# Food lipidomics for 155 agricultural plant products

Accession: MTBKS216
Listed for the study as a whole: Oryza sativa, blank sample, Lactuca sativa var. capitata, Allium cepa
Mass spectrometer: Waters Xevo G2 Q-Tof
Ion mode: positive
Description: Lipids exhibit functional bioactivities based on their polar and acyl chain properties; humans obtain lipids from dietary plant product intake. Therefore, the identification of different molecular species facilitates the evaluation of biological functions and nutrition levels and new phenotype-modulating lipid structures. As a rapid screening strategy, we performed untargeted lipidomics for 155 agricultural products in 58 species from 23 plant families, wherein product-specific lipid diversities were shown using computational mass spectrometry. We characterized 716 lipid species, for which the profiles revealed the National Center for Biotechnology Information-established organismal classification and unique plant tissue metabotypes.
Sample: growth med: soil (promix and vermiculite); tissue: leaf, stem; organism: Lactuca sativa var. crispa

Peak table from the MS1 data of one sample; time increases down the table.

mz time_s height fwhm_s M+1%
871.584 682 5.1e2 2 -
241.206 682 4.5e2 2 -
713.483 682 3.2e2 2 -
125.109 682 4.6e2 6 -
695.469 682 3.9e2 5 -
907.754 682 4.1e2 3 65
710.470 682 2.8e2 4 -
714.496 682 1.3e3 5 -
909.267 683 2.8e2 1 -
893.539 683 4.0e2 3 -
338.340 683 3.2e2 3 -
688.497 683 4.5e2 2 -
920.888 683 3.4e2 3 -
907.241 683 3.0e2 2 89
690.504 683 1.3e3 6 -
188.960 684 8.5e2 8 -
758.559 684 4.4e2 2 -
391.285 684 1.3e3 6 -
129.099 685 4.6e2 2 -
149.029 685 6.5e2 2 -
111.097 685 3.3e2 3 -
688.487 686 5.2e2 2 -
713.488 686 6.3e2 2 -
241.204 686 4.6e2 2 -
692.516 686 4.1e2 2 -
129.106 686 3.9e2 1 -
450.347 686 3.9e2 2 -
167.035 686 3.3e2 2 -
872.581 686 4.3e2 2 -
716.543 686 3.8e2 2 -
1085.020 686 3.3e2 2 -
118.085 686 3.1e2 2 -
391.276 687 5.2e2 2 -
908.225 687 4.0e2 2 -
147.933 687 1.2e3 10 -
392.290 687 3.7e2 6 -
149.025 687 7.3e2 3 -
392.283 687 4.3e2 5 -
1197.119 687 3.6e2 2 -
688.471 687 3.4e2 4 -
1195.114 687 5.0e2 4 -
697.484 687 2.9e2 1 -
712.488 688 1.1e3 3 -
714.519 688 7.3e2 4 -
716.515 688 4.4e2 3 57
756.552 688 2.9e2 2 -
575.502 688 3.9e2 6 -
715.512 689 4.9e2 6 -
688.494 689 3.9e2 2 -
171.151 689 4.4e2 5 -
409.388 689 5.2e2 3 -
169.138 690 6.5e2 8 -
199.169 690 2.9e2 2 -
169.127 690 5.3e2 2 -
697.466 690 4.0e2 3 -
338.339 690 3.7e2 3 -
149.936 690 8.1e2 2 -
536.438 690 3.1e2 3 -
183.152 690 4.6e2 3 -
714.506 691 1.0e3 9 -
690.514 691 9.9e2 3 -
409.384 691 5.1e2 6 -
279.159 691 4.4e2 2 -
536.429 691 3.4e2 2 -
893.559 691 3.4e2 2 -
383.378 691 5.5e2 2 -
715.498 691 3.8e2 3 -
170.132 692 8.6e2 3 -
392.275 692 6.2e2 2 -
129.101 692 7.0e2 1 -
391.285 692 1.6e3 4 -
149.933 692 1.1e3 2 -
125.111 692 8.4e2 1 -
171.138 692 5.6e2 3 -
871.552 692 5.3e2 3 -
719.464 693 3.2e2 1 -
155.121 693 3.1e2 3 -
756.561 693 2.8e2 3 -
690.506 693 1.2e3 4 -
716.520 693 4.7e2 1 -
427.378 693 5.8e2 2 -
688.484 694 7.3e2 4 -
241.204 694 4.6e2 3 -
766.736 694 3.4e2 4 73
111.098 694 3.2e2 3 -
893.543 694 3.3e2 2 -
410.385 694 3.0e2 1 -
717.514 694 2.9e2 1 -
671.458 694 4.6e2 2 -
171.151 694 4.2e2 2 -
715.516 694 3.5e2 2 -
392.288 695 6.7e2 1 -
758.561 695 4.4e2 2 -
139.124 696 3.1e2 4 -
207.159 696 3.1e2 4 -
391.290 696 1.1e3 4 37
536.438 696 4.1e2 2 -
714.503 696 1.1e3 8 37
893.520 696 4.7e2 4 -
712.489 697 9.4e2 6 -
942.904 697 3.2e2 1 -
691.524 697 3.2e2 2 47
716.517 697 5.8e2 7 -
111.094 697 4.9e2 6 -
872.581 697 5.1e2 10 -
871.565 698 9.3e2 6 -
188.963 698 6.0e2 3 -
128.108 698 3.9e2 4 -
188.959 698 8.5e2 5 -
170.132 698 8.5e2 3 -
715.511 698 4.9e2 3 -
697.468 698 4.2e2 2 -
183.152 698 3.3e2 4 -
713.501 698 3.4e2 2 -
763.494 698 2.8e2 2 -
693.443 699 4.4e2 2 -
719.453 699 5.4e2 7 -
599.492 699 3.7e2 3 -
241.201 699 3.5e2 3 -
696.465 699 2.9e2 3 -
147.933 699 8.7e2 9 -
697.493 700 5.8e2 2 -
279.158 700 3.4e2 5 -
198.158 700 3.5e2 2 -
118.088 701 4.4e2 7 -
391.282 701 1.4e3 13 -
892.552 701 3.6e2 2 -
943.258 702 4.1e2 2 82
759.569 702 2.9e2 3 -
183.149 702 3.8e2 4 -
782.570 702 3.7e2 2 -
188.952 702 3.4e2 2 -
1388.266 702 3.0e2 2 -
149.930 702 6.9e2 4 -
892.521 702 2.8e2 2 -
128.108 703 4.1e2 3 -
712.496 703 6.7e2 3 -
688.486 703 5.3e2 1 -
695.467 703 5.1e2 4 -
392.294 703 4.5e2 2 -
717.440 703 3.0e2 6 -
121.122 703 2.8e2 1 -
190.960 703 8.9e2 4 -
169.137 703 6.6e2 4 -
690.506 703 1.2e3 4 -
188.962 704 7.4e2 6 -
118.085 704 5.2e2 2 -
893.571 704 2.9e2 1 -
871.580 704 9.3e2 2 -
114.090 704 4.3e2 3 -
575.504 704 3.9e2 7 -
673.484 704 3.3e2 2 -
715.509 704 6.5e2 5 -
945.268 704 5.1e2 1 -
111.097 704 3.7e2 2 -
151.120 704 2.9e2 2 -
1388.258 704 3.3e2 2 -
599.508 704 3.1e2 3 -
167.037 705 4.0e2 8 -
149.025 705 9.3e2 14 -
207.159 705 3.5e2 3 -
782.571 706 4.7e2 2 -
279.167 706 4.1e2 2 -
893.551 706 3.2e2 3 -
894.555 706 4.5e2 2 -
943.765 706 4.5e2 5 -
392.289 706 4.1e2 2 -
199.173 706 3.1e2 3 -
190.963 706 5.8e2 3 -
170.132 706 1.0e3 5 -
893.527 706 3.2e2 3 -
338.343 707 2.9e2 7 -
690.506 707 1.1e3 4 -
169.122 707 6.8e2 3 -
944.271 707 5.3e2 3 134
945.767 707 4.5e2 4 -
945.230 707 3.6e2 2 -
872.573 707 4.3e2 2 -
946.748 708 5.2e2 2 -
715.504 708 5.3e2 3 -
125.110 708 4.4e2 2 -
241.204 708 4.2e2 9 -
147.935 708 9.0e2 2 -
943.751 708 4.7e2 3 -
695.449 708 5.7e2 4 -
129.103 708 4.4e2 2 -
688.501 708 3.4e2 3 -
190.959 709 8.9e2 6 -
130.051 709 3.5e2 3 -
944.256 710 5.6e2 4 -
691.517 710 4.0e2 3 -
575.495 710 3.1e2 1 -
167.036 710 4.0e2 8 -
720.459 710 4.1e2 2 -
716.529 711 3.5e2 2 -
673.486 711 3.5e2 3 -
688.497 711 4.5e2 2 -
391.285 711 1.4e3 19 -
716.503 712 6.2e2 2 -
125.109 712 4.5e2 2 -
